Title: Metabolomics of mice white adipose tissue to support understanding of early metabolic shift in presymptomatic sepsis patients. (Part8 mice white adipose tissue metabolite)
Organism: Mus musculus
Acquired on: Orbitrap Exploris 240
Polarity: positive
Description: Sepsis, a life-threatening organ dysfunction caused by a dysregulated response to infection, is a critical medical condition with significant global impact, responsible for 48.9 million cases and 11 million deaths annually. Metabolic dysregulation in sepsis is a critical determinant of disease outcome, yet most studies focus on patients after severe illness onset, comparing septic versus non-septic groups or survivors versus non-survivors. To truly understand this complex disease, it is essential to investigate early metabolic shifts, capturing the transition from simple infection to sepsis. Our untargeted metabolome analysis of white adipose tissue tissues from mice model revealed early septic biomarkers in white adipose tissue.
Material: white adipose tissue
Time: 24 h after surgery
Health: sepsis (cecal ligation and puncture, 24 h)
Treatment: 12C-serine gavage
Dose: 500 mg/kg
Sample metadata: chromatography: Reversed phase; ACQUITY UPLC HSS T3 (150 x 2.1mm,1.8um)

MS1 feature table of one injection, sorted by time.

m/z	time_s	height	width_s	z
141.001	638	6.9e4	13	-
194.115	639	5.6e5	7	-
155.107	639	5.1e5	7	-
341.209	639	3.3e5	4	-
188.128	639	2.5e5	6	-
320.279	639	2.4e5	4	-
469.393	639	1.4e5	6	-
211.206	639	1.4e5	5	-
352.246	639	1.2e5	5	-
771.476	639	1.1e5	5	2
70.065	639	8.8e4	108	-
361.306	639	8.6e4	3	-
142.123	639	8.1e4	7	-
113.096	639	7.8e4	25	-
300.290	639	7.3e4	5	-
84.044	639	7.2e4	21	-
206.988	639	7.2e4	12	-
295.226	639	6.8e4	5	-
148.097	639	6.6e4	19	-
143.107	639	5.9e4	11	-
135.080	640	1.1e5	8	-
97.101	640	8.4e4	29	-
298.310	640	7.5e4	9	-
237.221	640	7.2e4	7	-
336.311	640	7.0e4	22	-
158.118	640	6.4e4	5	-
397.304	640	5.8e4	3	-
424.363	640	3.9e5	5	-
431.777	640	7.0e4	6	-
230.183	640	6.0e4	7	-
518.812	640	5.8e4	13	-
776.573	641	1.2e5	3	-
363.311	641	1.0e5	6	-
296.899	641	9.4e4	33	-
163.075	641	6.4e4	4	-
308.279	641	6.3e4	11	-
114.066	641	5.7e4	5	-
727.450	642	1.9e5	6	2
557.348	642	1.0e5	24	-
337.272	642	7.7e4	34	-
749.463	642	1.6e5	7	2
804.489	642	8.6e4	16	-
446.802	642	7.3e4	32	-
261.221	643	1.6e5	6	-
559.289	643	1.3e5	4	-
491.309	643	1.0e5	45	-
733.551	643	7.5e4	3	-
434.852	643	6.6e4	7	-
135.102	643	6.5e4	3	-
591.496	643	6.0e4	10	-
688.521	644	3.1e5	5	1
401.337	644	1.9e5	5	-
457.350	644	1.3e5	5	-
257.247	644	8.4e4	75	-
313.178	644	6.6e4	8	-
705.437	644	2.9e5	5	2
483.377	644	1.2e5	20	-
213.160	644	8.1e4	12	-
150.112	644	7.4e4	16	-
369.384	644	6.8e4	14	-
125.032	644	6.6e4	4	-
313.310	645	7.6e4	6	-
225.185	645	6.2e4	14	-
683.424	646	3.7e5	6	2
86.060	646	9.1e4	68	-
361.222	646	7.3e4	12	-
193.970	646	8.7e4	70	-
564.359	646	8.2e4	6	-
600.468	647	4.8e5	5	1
115.039	647	1.4e5	29	-
369.428	647	1.3e5	53	-
619.527	647	7.9e4	20	-
287.269	647	7.3e4	7	-
492.364	647	5.8e4	7	-
609.880	648	7.5e4	12	-
172.170	648	7.4e4	16	-
265.253	648	6.9e4	5	-
454.767	648	5.9e4	7	-
632.277	648	5.8e4	16	-
556.442	648	5.4e5	6	-
661.411	648	5.2e5	5	2
543.842	648	8.5e4	32	-
716.437	648	7.2e4	7	-
163.075	648	7.0e4	3	-
268.227	648	6.8e4	9	-
639.398	650	5.8e5	7	2
368.425	650	3.4e5	62	-
529.382	650	9.6e4	3	-
653.407	650	8.8e4	11	-
507.793	650	8.0e4	12	-
760.541	650	7.1e4	4	-
70.073	650	7.0e4	8	-
199.133	650	6.9e4	8	-
133.959	650	6.0e4	18	-
507.369	650	1.3e5	4	-
477.301	650	9.7e4	16	-
624.442	650	8.5e4	8	-
518.813	650	8.0e4	7	-
675.419	650	7.0e4	5	-
206.988	650	5.9e4	6	-
576.378	651	3.6e5	5	-
135.117	651	8.0e4	27	-
197.117	651	7.6e4	28	-
238.099	651	6.9e4	15	-
315.134	651	6.6e4	12	-
468.389	652	5.5e5	6	-
336.326	652	3.3e5	10	-
485.356	652	1.6e5	5	2
716.516	652	1.1e5	9	-
136.990	652	8.9e4	90	-
207.159	652	6.6e4	7	-
431.777	652	6.0e4	9	-
685.436	652	2.8e5	212	-
281.247	652	1.5e5	16	-
193.159	652	8.2e4	5	-
564.358	652	7.2e4	7	-
319.284	653	8.8e4	28	-
88.022	653	6.7e4	13	-
426.366	653	5.9e4	7	-
463.342	654	1.7e5	5	2
358.308	654	1.0e5	12	-
580.416	654	1.0e5	14	-
337.330	654	7.8e4	8	-
131.070	654	7.5e4	78	-
267.268	654	7.4e4	24	-
331.889	654	6.1e4	14	-
672.489	654	1.4e5	6	-
602.429	654	1.0e5	7	-
127.112	654	9.8e4	15	-
243.195	654	8.1e4	35	-
187.133	654	6.1e4	9	-
363.310	655	8.9e4	9	-
326.147	655	7.2e4	17	-
670.233	655	7.0e4	9	-
441.330	656	1.7e5	5	2
213.160	656	8.1e4	28	-
532.710	656	6.1e4	11	-
558.403	656	1.2e5	9	-
548.452	656	8.0e4	18	-
103.075	656	7.5e4	27	-
702.536	656	7.2e4	10	-
106.086	656	6.6e4	18	-
679.341	657	9.0e4	50	-
291.232	657	8.4e4	5	-
103.050	657	8.3e4	12	-
540.447	658	4.6e5	5	1
620.404	658	2.4e5	5	1
820.599	658	1.3e5	3	-
421.340	658	9.4e4	3	-
536.390	658	9.3e4	12	-
521.828	658	8.5e4	19	-
624.236	658	8.0e4	18	-
129.048	658	6.4e4	10	-
399.358	658	4.8e5	5	1
584.437	658	2.2e5	5	1
776.573	658	1.8e5	5	1
470.812	658	6.4e4	3	-
328.011	658	5.9e4	14	-
557.348	659	7.6e4	5	-
481.890	659	6.8e4	9	-
206.988	659	6.3e4	5	-
691.350	659	1.4e5	91	-
503.799	659	8.0e4	9	-
127.075	659	7.3e4	11	-
75.811	659	6.7e4	64	-
148.097	659	6.7e4	5	-
230.890	659	6.0e4	16	-
468.290	660	1.5e5	4	-
469.295	660	9.8e4	29	-
701.409	660	9.5e4	185	-
365.303	660	8.9e4	47	-
397.304	660	8.8e4	4	-
672.411	660	6.0e4	7	-
732.547	661	3.3e5	5	1
514.377	661	1.3e5	7	-
477.301	661	8.6e4	5	-
193.970	661	7.3e4	16	-
215.126	661	7.2e4	38	-
163.075	661	7.2e4	23	-
343.296	661	7.0e4	18	-
285.298	661	6.8e4	11	-
540.411	661	2.3e5	7	-
461.363	661	9.5e4	18	-
85.101	661	8.5e4	51	-
199.126	661	7.2e4	24	-
422.311	661	6.8e4	4	-
125.032	661	6.7e4	14	-
255.232	662	4.0e5	7	-
688.521	662	3.9e5	6	1
237.221	662	1.7e5	7	-
664.427	662	1.5e5	5	-
492.364	662	1.2e5	20	-
242.248	662	1.0e5	4	-
470.351	662	9.8e4	20	2
89.085	662	7.7e4	69	-
288.290	662	7.2e4	9	-
183.174	662	7.1e4	10	-
150.113	662	6.9e4	13	-
185.154	662	6.8e4	6	-
277.214	662	6.6e4	5	-
184.133	662	6.4e4	10	-
684.204	662	6.3e4	5	-
584.473	663	2.1e5	6	1
225.185	663	7.4e4	9	-
431.777	663	6.8e4	5	-
804.490	663	6.6e4	13	-
699.267	663	2.9e5	105	1
716.437	663	6.6e4	21	-
644.495	664	5.5e5	5	1
678.338	664	4.5e5	108	-
485.306	664	4.0e5	5	1
952.578	664	2.6e5	5	1
694.496	664	1.1e5	144	-
716.516	664	1.1e5	5	-
199.133	664	7.3e4	7	-
269.211	664	6.3e4	5	-
496.385	665	1.7e5	6	-
463.293	665	1.1e5	7	2
237.185	665	8.5e4	45	-
139.075	665	7.8e4	76	-
579.361	665	7.7e4	11	-
89.964	665	7.5e4	28	-
129.048	665	6.8e4	3	-
522.356	665	2.7e5	5	-
429.240	665	1.7e5	11	-
543.842	665	1.1e5	12	-
286.274	665	9.5e4	9	-
84.044	665	7.6e4	12	-
609.881	665	7.0e4	10	-
244.227	665	6.9e4	10	-
163.112	665	6.0e4	7	-
496.340	666	1.2e5	4	-
113.132	666	7.0e4	9	-
207.174	666	6.5e4	10	-
908.552	667	3.4e5	5	1
708.456	667	1.3e5	3	-
167.034	667	1.2e5	10	-
452.358	667	1.1e5	5	-
684.297	667	1.1e5	103	-
628.500	667	8.3e4	5	-
359.243	667	7.2e4	25	-
103.075	667	6.3e4	12	-
71.086	667	2.8e5	18	-
649.303	667	9.2e4	34	-
587.868	667	8.7e4	18	-
352.321	667	8.6e4	5	-
760.463	667	8.4e4	56	-
528.768	667	7.4e4	98	-
358.368	668	2.2e5	5	-
557.348	668	9.0e4	4	-
181.987	668	6.4e4	6	-
864.526	669	4.2e5	5	1
312.362	669	1.8e5	13	-
521.773	669	7.5e4	4	-
495.224	669	7.4e4	8	-
347.125	669	6.5e4	11	-
452.395	669	6.4e4	12	-
628.463	669	1.7e5	6	-
177.956	669	7.8e4	26	-
243.195	669	7.5e4	51	-
97.101	669	6.6e4	16	-
153.127	669	6.6e4	9	-
155.047	669	6.1e4	6	-
313.310	670	8.8e4	21	-
225.185	670	6.3e4	6	-
820.500	671	4.9e5	6	1
361.222	671	6.9e4	12	-
300.290	671	6.5e4	8	-
431.778	671	6.0e4	5	-
297.241	671	1.9e5	6	-
246.862	671	7.8e4	11	-
514.789	671	5.7e4	7	-
292.285	672	3.3e5	5	-
584.437	672	2.0e5	7	1
512.316	672	1.1e5	5	-
135.117	672	9.7e4	89	-
619.527	672	7.1e4	11	-
133.959	672	5.9e4	12	-
522.753	672	5.7e4	5	-
659.287	673	3.2e5	5	-
637.305	673	2.7e5	5	1
407.337	673	1.2e5	4	-
675.262	673	1.2e5	5	-
776.233	673	9.8e4	17	-
363.311	673	6.3e5	5	1
776.473	673	4.2e5	6	1
115.039	673	1.5e5	19	-
113.096	673	7.5e4	43	-
190.988	673	7.0e4	14	-
106.086	673	7.0e4	11	-
336.311	674	6.2e5	5	1
267.231	674	8.9e4	51	-
136.990	674	7.0e4	3	-
454.767	674	6.5e4	9	-
341.266	675	9.8e4	3	-
472.780	675	8.2e4	64	-
253.180	675	7.5e4	15	-
172.170	675	7.4e4	9	-
88.022	675	6.9e4	5	-
295.263	675	6.1e4	5	-
213.185	675	5.9e4	17	-
389.306	675	1.1e5	5	-
521.829	675	7.9e4	9	-
653.406	675	7.7e4	8	-
183.174	675	7.4e4	36	-
609.881	675	6.8e4	6	-
369.384	675	6.6e4	7	-
732.447	676	4.1e5	5	1
411.320	676	8.8e4	3	-
434.852	676	7.0e4	5	-
470.852	676	5.8e4	5	-
269.248	677	3.9e5	7	1
70.073	677	7.4e4	5	-
148.097	677	6.2e4	14	-
556.342	677	1.4e5	5	-
315.253	677	8.5e4	11	-
446.801	677	8.0e4	11	-
529.332	677	7.6e4	22	-
571.461	677	6.4e4	3	-
448.336	678	1.1e5	7	-
649.303	678	8.2e4	44	-
491.309	678	8.0e4	5	-
127.075	678	7.3e4	28	-
433.332	678	7.1e4	5	-
168.102	678	6.1e4	9	-
527.435	678	5.9e4	5	-
688.421	679	3.0e5	6	1
309.240	679	1.2e5	10	-
557.348	679	1.1e5	28	-
302.245	679	7.7e4	3	-
280.263	679	1.9e5	5	-
631.392	679	8.4e4	18	-
300.290	679	6.3e4	5	-
495.224	680	7.7e4	18	-
267.268	680	7.1e4	12	-
331.889	680	6.7e4	5	-
230.183	680	6.4e4	8	-
481.891	680	6.2e4	14	-
608.385	680	6.0e4	5	-
644.395	681	2.3e5	5	1
600.368	681	2.0e5	5	1
349.237	681	1.6e5	5	-
426.324	681	1.3e5	9	-
452.358	681	9.7e4	4	-
415.211	681	7.3e4	16	-
617.385	681	6.8e4	16	-
143.107	681	7.4e4	32	-
158.962	681	6.3e4	8	-
106.086	681	5.9e4	3	-
834.615	682	1.0e5	7	-
404.311	682	9.7e4	7	-
337.272	682	7.6e4	9	-
514.376	682	7.4e4	5	-
103.050	682	6.5e4	17	-
337.932	682	6.2e4	20	-
125.107	682	5.8e4	5	-
790.588	683	1.5e5	9	-
804.490	683	8.6e4	7	-
183.138	683	8.3e4	105	-
85.101	683	8.0e4	53	-
257.190	683	6.5e4	10	-
543.842	683	9.7e4	17	-
477.301	683	8.2e4	25	-
127.112	683	6.9e4	20	-
114.066	683	6.3e4	6	-
187.096	683	6.3e4	14	-
284.267	683	5.8e4	8	-
746.562	684	3.1e5	8	1
503.799	684	7.7e4	18	-
70.073	684	6.7e4	14	-
230.890	684	6.7e4	16	-
469.329	684	8.2e4	28	-
287.269	684	8.0e4	10	-
380.301	684	6.1e4	5	-
402.358	684	5.8e4	10	-
175.036	684	5.8e4	5	-
289.274	685	2.3e5	15	-
479.371	685	8.5e4	22	-
313.310	685	7.0e4	22	-
347.125	685	6.4e4	5	-
702.537	686	3.9e5	9	-
446.802	686	7.1e4	9	-
306.300	686	5.7e4	12	-
213.185	687	7.3e4	10	-
511.328	687	6.7e4	5	-
174.962	688	8.9e4	64	-
125.032	688	7.8e4	28	-
129.048	688	6.6e4	6	-
343.296	688	6.0e4	14	-
658.510	688	5.2e5	9	1
518.812	688	7.1e4	9	-
326.147	688	6.8e4	22	-
470.351	688	6.6e4	5	-
431.778	688	6.3e4	9	-
522.753	688	6.0e4	6	-
491.309	690	8.8e4	12	-
624.236	690	7.3e4	55	-
492.364	690	6.3e4	7	-
197.117	690	5.9e4	18	-
268.227	690	5.8e4	9	-
